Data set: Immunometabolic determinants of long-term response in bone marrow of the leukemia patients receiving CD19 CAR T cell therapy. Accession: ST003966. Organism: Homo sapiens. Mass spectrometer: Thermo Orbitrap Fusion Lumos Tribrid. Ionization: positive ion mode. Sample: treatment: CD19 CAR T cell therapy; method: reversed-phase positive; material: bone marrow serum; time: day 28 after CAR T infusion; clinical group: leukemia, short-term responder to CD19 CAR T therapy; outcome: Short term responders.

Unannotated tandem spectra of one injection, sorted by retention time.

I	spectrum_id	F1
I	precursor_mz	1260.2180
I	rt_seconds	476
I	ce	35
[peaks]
120.0803 [148]
129.1017 [204]
136.0751 [130]
139.9429 [88]
139.9585 [113]
139.9745 [117]
139.9904 [78]
147.0758 [106]
169.0966 [91]
178.2894 [659]
216.0973 [85]
230.1124 [88]
248.1233 [218]
270.1439 [151]
398.2027 [148]
416.2128 [708]
417.2162 [147]
422.2015 [74]
440.2129 [188]
1127.2074 [159]
1224.4680 [83]
1236.0270 [95]
1240.1688 [151]
1245.0240 [124]
1247.2031 [91]
1251.3378 [132]
1255.4972 [77]
1257.0673 [97]
1257.3367 [91]
1257.4843 [105]
1257.6396 [76]
1257.9243 [75]
1260.2113 [1000]

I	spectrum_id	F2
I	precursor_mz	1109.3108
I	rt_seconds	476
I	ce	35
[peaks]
120.0803 [144]
136.0752 [138]
138.0546 [87]
147.0759 [142]
178.2883 [746]
248.1236 [169]
416.2133 [331]
440.2139 [81]
702.3399 [89]
1086.3180 [150]
1086.9276 [104]
1104.9222 [82]
1106.8127 [83]
1106.9377 [232]
1107.0598 [119]
1107.3167 [119]
1107.4296 [135]
1107.5621 [193]
1107.8070 [88]
1109.3094 [1000]

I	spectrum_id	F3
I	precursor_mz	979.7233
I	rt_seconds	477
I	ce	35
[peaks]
120.0803 [360]
136.0751 [243]
147.0759 [167]
178.2821 [218]
178.2920 [538]
248.1236 [255]
416.2130 [573]
440.2139 [157]
702.3409 [243]
977.4934 [157]
977.6169 [169]
977.7133 [427]
977.8280 [349]
977.9363 [209]
978.0514 [463]
979.7183 [1000]

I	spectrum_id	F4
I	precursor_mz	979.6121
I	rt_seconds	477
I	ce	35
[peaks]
120.0802 [316]
136.0751 [279]
147.0759 [225]
178.2867 [633]
248.1232 [260]
398.2020 [164]
416.2129 [635]
440.2119 [131]
702.3414 [183]
929.1945 [148]
977.6067 [276]
977.7182 [149]
977.8307 [261]
977.9401 [357]
978.0524 [266]
979.6071 [1000]

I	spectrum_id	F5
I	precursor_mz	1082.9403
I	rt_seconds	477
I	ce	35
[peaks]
120.0803 [244]
136.0751 [207]
147.0759 [199]
178.2839 [138]
248.1235 [239]
398.2029 [136]
416.2135 [667]
702.3406 [187]
1080.4319 [160]
1080.5581 [187]
1080.6851 [313]
1080.8101 [243]
1080.9346 [276]
1081.0596 [146]
1081.1849 [143]
1082.9358 [1000]

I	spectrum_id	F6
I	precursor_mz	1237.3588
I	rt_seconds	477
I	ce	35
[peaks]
120.0803 [54]
129.1017 [53]
136.0751 [52]
137.4823 [36]
137.4981 [42]
137.5140 [50]
137.5299 [39]
137.5457 [21]
147.0759 [46]
169.0967 [21]
248.1236 [97]
270.1443 [39]
398.2029 [48]
416.2135 [206]
417.2168 [34]
422.2029 [33]
440.2134 [58]
537.2657 [24]
1034.5150 [23]
1133.5812 [22]
1203.6265 [29]
1218.1283 [21]
1231.3446 [29]
1231.4944 [21]
1234.7769 [34]
1234.9308 [27]
1235.0604 [36]
1235.2114 [62]
1235.3525 [30]
1235.5001 [24]
1237.3540 [1000]

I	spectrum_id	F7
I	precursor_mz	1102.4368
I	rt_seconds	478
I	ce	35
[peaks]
120.0803 [276]
136.0752 [227]
147.0759 [286]
178.2861 [540]
248.1234 [267]
416.2130 [866]
440.2126 [175]
702.3400 [203]
1099.6770 [172]
1099.8098 [223]
1099.9312 [262]
1100.0576 [181]
1100.1819 [237]
1102.4341 [1000]

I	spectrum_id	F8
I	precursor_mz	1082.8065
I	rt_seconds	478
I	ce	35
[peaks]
120.0803 [253]
136.0752 [280]
147.0759 [240]
248.1232 [252]
416.2130 [630]
440.2123 [146]
702.3400 [148]
1078.5559 [137]
1080.4275 [142]
1080.5591 [196]
1080.6831 [228]
1080.8131 [296]
1080.9318 [163]
1081.0586 [321]
1081.1892 [140]
1082.8076 [1000]

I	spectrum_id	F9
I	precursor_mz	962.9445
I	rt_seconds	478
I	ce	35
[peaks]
120.0803 [460]
136.0751 [382]
147.0759 [351]
149.6046 [389]
149.6147 [502]
149.6249 [353]
248.1234 [387]
398.2020 [247]
416.2130 [1000]
702.3400 [327]
929.5150 [280]
958.4890 [265]
960.7183 [391]
960.8298 [480]
960.9430 [493]
961.0560 [445]
961.1618 [615]
962.9434 [870]

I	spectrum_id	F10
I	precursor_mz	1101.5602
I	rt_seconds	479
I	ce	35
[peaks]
120.0803 [410]
129.1016 [176]
136.0751 [268]
147.0759 [281]
178.2861 [328]
248.1236 [357]
398.2020 [286]
416.2132 [1000]
440.2123 [214]
702.3402 [248]
1098.3522 [173]
1099.8062 [361]
1099.9283 [243]
1100.0594 [654]

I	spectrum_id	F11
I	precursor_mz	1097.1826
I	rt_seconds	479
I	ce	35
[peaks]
120.0806 [261]
136.0755 [206]
138.0547 [177]
147.0763 [196]
178.2881 [245]
248.1243 [189]
416.2139 [521]
989.6136 [188]
1048.0092 [189]
1073.1180 [188]
1082.6859 [216]
1084.6792 [279]
1085.1707 [159]
1085.4381 [175]
1086.8119 [229]
1086.9303 [410]
1087.0581 [981]
1087.1854 [794]
1087.3103 [550]
1087.4333 [879]
1087.5602 [1000]
1087.6868 [572]

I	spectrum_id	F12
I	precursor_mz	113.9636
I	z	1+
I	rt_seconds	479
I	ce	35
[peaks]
40.9871 [67]
41.0384 [40]
42.0337 [126]
43.0177 [35]
44.0129 [35]
44.0493 [44]
58.9976 [56]
62.0235 [98]
68.0492 [33]
71.0288 [1000]
80.0341 [172]
82.0134 [89]
91.0008 [23]
100.0240 [34]

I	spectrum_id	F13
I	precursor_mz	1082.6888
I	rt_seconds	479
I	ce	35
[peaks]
120.0803 [538]
136.0751 [469]
147.0759 [361]
178.2903 [261]
248.1231 [446]
416.2128 [1000]
440.2125 [221]
702.3387 [261]
1054.9771 [283]
1055.4352 [258]
1078.8052 [258]
1080.5621 [307]
1080.6836 [265]
1080.8041 [419]
1080.9379 [515]
1081.0583 [231]
1082.6840 [667]

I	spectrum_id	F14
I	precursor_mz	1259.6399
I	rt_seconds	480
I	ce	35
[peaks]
120.0803 [61]
129.1017 [54]
130.0494 [26]
136.0752 [61]
138.0546 [26]
139.9106 [28]
139.9266 [32]
139.9423 [45]
139.9582 [38]
139.9742 [27]
147.0759 [46]
169.0966 [33]
230.1137 [35]
248.1235 [104]
270.1444 [52]
398.2029 [51]
416.2135 [227]
417.2165 [44]
440.2137 [63]
1229.1292 [27]
1246.7773 [25]
1248.0673 [29]
1253.3638 [25]
1255.2061 [40]
1256.7883 [36]
1257.0645 [31]
1257.2074 [39]
1257.3517 [28]
1257.5001 [42]
1257.6406 [32]
1259.6400 [1000]

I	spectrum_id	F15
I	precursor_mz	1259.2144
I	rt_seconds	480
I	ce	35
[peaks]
120.0803 [56]
129.1017 [48]
136.0752 [44]
138.0545 [23]
139.9106 [36]
139.9265 [40]
139.9424 [44]
139.9583 [37]
139.9741 [24]
147.0760 [40]
248.1234 [76]
270.1443 [28]
398.2031 [47]
416.2137 [196]
417.2169 [46]
440.2136 [73]
1238.6254 [24]
1240.4700 [37]
1243.0980 [24]
1243.6349 [29]
1247.7734 [23]
1253.0624 [45]
1253.2124 [27]
1255.0587 [23]
1256.7671 [27]
1256.9235 [51]
1257.0641 [32]
1257.4559 [30]
1259.2104 [1000]

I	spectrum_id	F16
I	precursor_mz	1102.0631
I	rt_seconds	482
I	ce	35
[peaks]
120.0802 [185]
136.0751 [142]
147.0759 [164]
178.2873 [101]
248.1234 [217]
398.2018 [88]
416.2130 [486]
417.2155 [83]
440.2134 [87]
702.3398 [108]
1099.5533 [166]
1099.6816 [147]
1099.8074 [89]
1099.9333 [181]
1102.0568 [1000]

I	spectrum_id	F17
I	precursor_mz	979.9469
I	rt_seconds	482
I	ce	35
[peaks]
120.0803 [438]
136.0752 [266]
147.0760 [294]
178.2853 [786]
178.2949 [226]
248.1233 [259]
416.2130 [535]
941.2935 [250]
954.1338 [295]
967.4590 [407]
971.8518 [282]
974.7896 [212]
975.9767 [208]
977.6052 [350]
977.8374 [284]
977.9396 [318]
978.0544 [356]
978.3864 [377]
979.9441 [1000]

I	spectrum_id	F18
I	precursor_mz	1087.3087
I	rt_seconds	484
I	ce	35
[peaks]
120.0803 [340]
130.0494 [161]
136.0752 [324]
147.0759 [330]
178.2825 [161]
178.2925 [290]
248.1236 [396]
270.1440 [136]
398.2028 [194]
416.2135 [1000]
417.2165 [217]
544.2714 [89]
556.2720 [97]
684.3306 [112]
702.3419 [362]
703.3440 [147]
815.4266 [120]
944.4683 [118]
1083.3699 [132]
1084.6484 [93]
1087.3141 [351]

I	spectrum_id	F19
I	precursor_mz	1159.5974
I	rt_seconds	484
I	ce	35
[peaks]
120.0803 [206]
128.8425 [91]
128.8496 [92]
128.8570 [73]
130.0494 [121]
136.0752 [203]
147.0760 [278]
178.2872 [286]
248.1235 [289]
270.1441 [104]
398.2032 [203]
416.2136 [1000]
417.2167 [203]
684.3297 [74]
702.3406 [342]
703.3439 [124]
815.4249 [144]
944.4683 [107]
1152.6104 [73]
1154.5150 [92]
1155.6398 [73]
1155.7979 [175]
1156.5251 [159]
1156.8562 [173]
1159.5833 [421]

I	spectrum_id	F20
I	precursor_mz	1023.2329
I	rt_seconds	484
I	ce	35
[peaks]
120.0803 [484]
130.0493 [132]
136.0751 [366]
147.0759 [389]
178.2818 [201]
178.2917 [617]
248.1234 [468]
398.2022 [169]
416.2131 [1000]
417.2163 [210]
684.3302 [161]
702.3398 [369]
703.3434 [148]
815.4220 [140]
944.4667 [117]
1015.8743 [126]
1019.8190 [133]
1019.9835 [118]
1020.6349 [162]
1020.9380 [147]
1021.4050 [150]

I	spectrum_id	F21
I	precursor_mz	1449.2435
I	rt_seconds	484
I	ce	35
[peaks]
130.0494 [77]
147.0759 [143]
160.9974 [103]
161.0065 [140]
161.0157 [185]
161.0250 [185]
161.0342 [190]
161.0434 [150]
161.0526 [131]
161.0619 [103]
161.0712 [73]
178.2836 [142]
178.2937 [109]
248.1234 [274]
270.1440 [120]
398.2031 [135]
416.2131 [1000]
417.2159 [194]
544.2714 [79]
702.3402 [123]
815.4243 [83]
944.4655 [72]
1435.3568 [74]
1437.2664 [79]
1442.8593 [119]
1443.2401 [78]
1443.5334 [98]
1444.3038 [76]
1444.5682 [109]
1445.4045 [98]
1445.5610 [196]
1445.7889 [82]
1445.9998 [95]
1447.0801 [74]

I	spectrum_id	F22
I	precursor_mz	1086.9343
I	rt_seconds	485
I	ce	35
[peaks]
120.0803 [328]
130.0491 [158]
136.0752 [316]
147.0759 [376]
149.5970 [195]
149.6070 [340]
149.6174 [403]
149.6272 [266]
248.1233 [359]
398.2028 [263]
416.2131 [1000]
417.2168 [251]
544.2729 [157]
645.3191 [152]
702.3412 [282]
944.4674 [150]
1080.1578 [180]
1084.1785 [195]
1084.3700 [209]
1084.9908 [156]
1085.3915 [154]

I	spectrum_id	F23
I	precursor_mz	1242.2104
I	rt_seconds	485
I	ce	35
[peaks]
120.0803 [123]
130.0493 [89]
136.0751 [98]
138.0294 [98]
138.0374 [99]
138.0452 [89]
138.0530 [89]
138.0614 [87]
147.0759 [254]
178.2860 [355]
248.1233 [284]
270.1440 [116]
398.2021 [167]
416.2133 [1000]
417.2164 [176]
544.2733 [85]
702.3402 [247]
703.3439 [102]
815.4261 [119]
944.4680 [83]
1235.9786 [132]
1236.8550 [87]
1237.3741 [84]
1237.9213 [180]
1240.2797 [128]

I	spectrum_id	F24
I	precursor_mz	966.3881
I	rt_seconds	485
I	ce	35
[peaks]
120.0803 [573]
130.0494 [206]
136.0751 [477]
147.0759 [575]
178.2829 [415]
178.2930 [564]
248.1234 [459]
398.2024 [235]
416.2131 [1000]
417.2167 [187]
702.3397 [358]
703.3402 [183]
952.8968 [191]
962.0533 [254]
962.1697 [171]
962.2802 [193]
963.8152 [211]
964.1872 [378]
964.8263 [253]

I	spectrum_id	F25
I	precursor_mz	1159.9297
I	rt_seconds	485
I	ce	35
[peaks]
120.0803 [234]
130.0494 [117]
136.0753 [173]
147.0759 [256]
178.2852 [464]
178.2949 [114]
248.1235 [306]
398.2024 [166]
416.2132 [1000]
417.2163 [198]
645.3188 [112]
702.3398 [269]
703.3417 [114]
815.4236 [123]
1148.4446 [108]
1155.2050 [131]
1155.5879 [144]
1156.4718 [163]
1158.3973 [143]

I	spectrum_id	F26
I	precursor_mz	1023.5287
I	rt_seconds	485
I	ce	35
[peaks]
120.0803 [422]
136.0751 [285]
147.0759 [379]
149.5970 [175]
149.6064 [291]
149.6168 [338]
149.6270 [214]
248.1233 [369]
398.2018 [185]
416.2130 [1000]
417.2153 [198]
684.3303 [155]
702.3403 [354]
815.4249 [161]
1017.9515 [153]
1018.8757 [183]
1020.1783 [169]
1020.7000 [217]
1021.1176 [301]
1021.5787 [164]
1023.5319 [227]

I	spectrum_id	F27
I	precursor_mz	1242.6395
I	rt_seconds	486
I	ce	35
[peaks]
120.0802 [171]
130.0493 [101]
136.0751 [119]
138.0293 [94]
138.0371 [100]
138.0454 [98]
138.0534 [104]
147.0758 [257]
178.2883 [645]
248.1235 [326]
398.2029 [163]
416.2133 [1000]
417.2168 [173]
544.2722 [111]
645.3195 [100]
684.3307 [102]
702.3415 [210]
703.3439 [114]
815.4247 [147]
1236.3462 [117]
1236.9465 [128]
1237.1490 [95]
1238.0073 [102]
1239.1125 [92]
1239.9116 [164]
1240.1052 [93]

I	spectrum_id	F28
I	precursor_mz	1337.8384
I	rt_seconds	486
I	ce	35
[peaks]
120.0803 [102]
130.0494 [78]
136.0751 [93]
147.0759 [200]
148.6216 [81]
148.6300 [92]
148.6385 [101]
148.6471 [122]
148.6556 [130]
148.6641 [105]
148.6726 [106]
148.6810 [85]
178.2821 [73]
178.2919 [216]
248.1235 [316]
270.1443 [108]
398.2025 [182]
416.2135 [1000]
417.2165 [193]
702.3408 [232]
815.4265 [94]
944.4673 [82]
1334.5948 [170]
1334.8630 [157]
1335.4551 [89]

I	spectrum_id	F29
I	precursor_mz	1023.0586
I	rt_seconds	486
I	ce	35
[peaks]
120.0803 [513]
130.0493 [160]
136.0752 [324]
147.0759 [388]
178.2870 [834]
248.1236 [363]
270.1443 [161]
398.2027 [245]
416.2132 [1000]
417.2168 [165]
684.3293 [135]
702.3401 [374]
815.4237 [143]
1017.9918 [147]
1023.0551 [568]

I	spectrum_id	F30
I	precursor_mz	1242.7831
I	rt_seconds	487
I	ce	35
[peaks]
120.0803 [205]
136.0751 [135]
138.0373 [104]
138.0453 [103]
147.0759 [295]
178.2881 [104]
248.1233 [326]
270.1440 [131]
398.2020 [178]
416.2133 [1000]
417.2162 [253]
544.2711 [109]
556.2725 [96]
645.3194 [104]
702.3402 [235]
703.3441 [106]
944.4714 [112]
1234.7716 [115]
1237.1564 [142]
1237.3417 [97]
1237.9437 [100]
1238.1146 [95]
1238.5609 [124]
1240.5333 [107]
1241.0558 [99]
1241.1487 [122]

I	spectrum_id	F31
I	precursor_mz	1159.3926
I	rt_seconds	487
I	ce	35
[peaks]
120.0803 [217]
130.0494 [107]
136.0751 [194]
147.0759 [317]
178.2816 [140]
178.2913 [627]
248.1232 [338]
270.1441 [146]
398.2026 [181]
416.2129 [1000]
417.2163 [241]
684.3313 [114]
702.3406 [351]
815.4227 [136]
1154.5854 [102]
1155.6646 [203]
1155.8502 [102]
1156.7844 [107]
1157.5435 [115]

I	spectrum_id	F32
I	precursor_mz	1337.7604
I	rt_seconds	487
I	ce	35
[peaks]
120.0803 [101]
147.0760 [175]
148.6301 [86]
148.6387 [104]
148.6471 [123]
148.6555 [113]
148.6641 [100]
148.6725 [90]
148.6812 [73]
178.2823 [80]
178.2923 [150]
248.1235 [298]
270.1442 [124]
398.2028 [134]
416.2137 [1000]
417.2164 [216]
544.2720 [81]
702.3409 [230]
703.3423 [76]
815.4254 [125]
1305.2803 [76]
1329.2560 [74]
1329.8402 [90]
1332.9215 [81]
1333.0673 [101]
1333.5485 [78]
1334.1588 [76]
1334.4482 [151]
1334.8749 [111]
1335.7188 [82]

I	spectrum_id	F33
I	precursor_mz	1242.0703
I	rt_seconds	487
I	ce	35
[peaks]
120.0804 [139]
130.0493 [110]
136.0751 [131]
138.0376 [100]
138.0453 [141]
138.0531 [105]
147.0759 [311]
178.2873 [258]
248.1235 [276]
270.1443 [132]
398.2026 [127]
416.2131 [1000]
417.2164 [241]
702.3405 [334]
703.3413 [103]
944.4654 [121]
1164.9712 [137]
1236.7743 [103]
1237.3469 [116]
1238.1755 [119]
1238.3984 [133]
1238.9985 [215]
1239.2294 [164]
1239.9871 [115]
1240.1184 [158]
1240.3937 [176]

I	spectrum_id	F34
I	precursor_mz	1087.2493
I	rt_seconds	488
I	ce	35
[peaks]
120.0803 [335]
136.0752 [281]
147.0759 [365]
178.2836 [542]
178.2936 [440]
248.1233 [415]
270.1438 [133]
398.2031 [163]
416.2132 [1000]
417.2160 [258]
702.3409 [408]
703.3424 [141]
815.4222 [148]
944.4636 [137]
1074.9948 [142]
1080.4861 [213]
1082.6146 [215]
1084.7144 [134]
1085.1448 [168]

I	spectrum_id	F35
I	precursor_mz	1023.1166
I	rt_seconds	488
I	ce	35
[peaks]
120.0803 [466]
130.0493 [182]
136.0751 [452]
147.0760 [438]
248.1234 [460]
270.1445 [159]
398.2027 [186]
416.2132 [1000]
417.2172 [195]
702.3401 [422]
703.3423 [177]
1010.5265 [188]
1013.1298 [147]
1019.2167 [172]
1019.7648 [180]
1020.0137 [174]
1020.2319 [240]
1020.9898 [211]

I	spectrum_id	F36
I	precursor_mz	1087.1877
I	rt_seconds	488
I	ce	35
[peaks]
120.0803 [327]
130.0494 [149]
136.0751 [205]
147.0759 [336]
178.2874 [774]
248.1234 [374]
398.2028 [189]
416.2130 [1000]
417.2159 [219]
702.3400 [312]
703.3431 [145]
944.4665 [127]
1064.9104 [157]
1082.4976 [267]
1083.3053 [126]
1083.6632 [129]
1084.7548 [150]
1087.1757 [399]

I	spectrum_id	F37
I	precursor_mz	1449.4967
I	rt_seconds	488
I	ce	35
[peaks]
130.0494 [59]
147.0759 [129]
161.0067 [65]
161.0158 [78]
161.0249 [84]
161.0343 [91]
161.0434 [73]
161.0528 [53]
161.0623 [63]
178.2856 [53]
230.1132 [51]
248.1234 [280]
270.1440 [126]
398.2021 [156]
416.2131 [1000]
417.2163 [208]
544.2734 [88]
684.3298 [57]
702.3403 [166]
815.4231 [89]
944.4646 [70]
1434.9269 [53]
1436.0835 [54]
1439.8914 [63]
1443.0620 [79]
1443.7925 [58]
1444.9019 [90]
1445.3220 [88]
1445.5493 [52]
1445.9622 [58]
1446.2327 [70]
1446.4729 [79]
1447.7494 [90]
1447.9315 [65]

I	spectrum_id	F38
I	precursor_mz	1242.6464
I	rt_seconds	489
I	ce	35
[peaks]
120.0803 [117]
136.0751 [130]
138.0295 [90]
138.0373 [96]
138.0452 [91]
138.0531 [104]
147.0759 [245]
178.2863 [430]
248.1235 [326]
270.1445 [95]
398.2028 [172]
416.2134 [1000]
417.2162 [169]
702.3414 [280]
703.3438 [120]
815.4225 [88]
944.4700 [104]
1234.6471 [117]
1235.9896 [98]
1237.1251 [203]
1237.9948 [92]
1238.4286 [94]
1238.9918 [90]
1239.1765 [129]
1239.5642 [97]
1240.0195 [116]
1240.4238 [108]
1240.8264 [194]

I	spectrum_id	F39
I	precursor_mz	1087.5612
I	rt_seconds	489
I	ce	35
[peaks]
120.0803 [369]
130.0494 [141]
136.0752 [229]
147.0760 [351]
178.2855 [558]
178.2950 [111]
248.1234 [357]
270.1443 [110]
398.2024 [226]
416.2131 [1000]
417.2160 [226]
684.3301 [152]
702.3404 [403]
703.3442 [144]
1070.1888 [118]
1081.2863 [129]
1082.6199 [123]
1084.6489 [167]
1085.2983 [112]

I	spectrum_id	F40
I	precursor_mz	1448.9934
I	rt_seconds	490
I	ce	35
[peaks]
120.0803 [51]
130.0494 [48]
147.0759 [114]
149.6097 [76]
149.6201 [67]
160.9973 [57]
161.0066 [85]
161.0158 [98]
161.0249 [104]
161.0342 [107]
161.0435 [84]
161.0527 [74]
161.0620 [62]
230.1132 [49]
248.1235 [263]
270.1443 [97]
398.2027 [146]
416.2132 [1000]
417.2161 [194]
544.2709 [49]
684.3299 [49]
702.3407 [139]
815.4232 [74]
944.4671 [73]
1437.1381 [65]
1442.3844 [51]
1443.0454 [52]
1444.4530 [61]
1444.6633 [88]
1445.4579 [48]
1445.6292 [70]
1445.9900 [78]
1446.4268 [58]
1447.4563 [56]
